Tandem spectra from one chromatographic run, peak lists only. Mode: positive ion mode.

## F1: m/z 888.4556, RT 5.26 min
633.144 13
547.638 15
506.234 19
384.233 14
383.229 100
281.154 14
245.113 21
226.132 15
155.083 15
120.081 14

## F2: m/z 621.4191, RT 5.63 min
621.420 100
504.205 7
451.239 9
411.211 8
308.945 9
297.241 8
261.980 8
184.072 8
155.072 14
102.058 8

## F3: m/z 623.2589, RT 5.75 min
621.415 10
415.073 9
414.458 10
390.189 8
389.004 9
298.243 14
297.242 100
155.011 23
140.091 9
129.107 9

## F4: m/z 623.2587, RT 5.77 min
621.423 19
365.189 24
298.246 25
297.291 18
297.243 100
291.006 21
173.023 17
155.010 35
151.011 19
107.097 18

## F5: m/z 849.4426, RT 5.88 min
807.988 16
767.617 13
543.033 15
454.197 43
453.187 100
420.247 17
419.240 63
356.324 12
151.012 15
86.098 20

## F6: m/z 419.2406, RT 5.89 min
419.242 100
397.203 12
327.177 11
300.013 12
298.153 10
295.239 11
260.021 10
230.988 13
177.047 11
124.114 13

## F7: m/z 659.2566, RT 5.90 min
495.569 12
425.051 12
420.669 11
349.007 100
311.259 31
308.003 11
256.959 14
251.031 11
195.005 15
120.963 11

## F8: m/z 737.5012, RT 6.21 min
737.504 100
488.171 13
438.199 23
437.193 93
431.271 13
325.274 13
313.265 13
312.260 18
299.067 14
298.212 13

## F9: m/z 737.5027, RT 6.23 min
737.508 66
707.149 7
596.199 8
520.204 7
517.288 8
438.199 19
437.193 100
325.279 13
259.127 6
147.116 7

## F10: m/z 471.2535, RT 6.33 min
448.051 6
447.179 17
432.216 18
431.218 100
429.184 7
413.205 29
311.259 16
157.969 6
146.001 9
116.074 6

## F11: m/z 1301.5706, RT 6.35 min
653.295 18
652.291 30
651.290 66
650.341 17
634.291 18
633.280 45
479.280 15
474.262 14
326.274 35
325.275 100

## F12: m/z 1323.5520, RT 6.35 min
1323.547 7
678.274 7
675.277 8
674.336 12
674.277 17
673.271 100
637.268 5
633.279 7
474.263 7
325.277 7

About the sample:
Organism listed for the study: Homo sapiens
Acquired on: maXis
Preparation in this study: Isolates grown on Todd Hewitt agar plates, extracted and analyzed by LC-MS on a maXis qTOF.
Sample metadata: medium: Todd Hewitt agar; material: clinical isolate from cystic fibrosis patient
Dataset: CF Strains Todd Hewitt Agar
Accession: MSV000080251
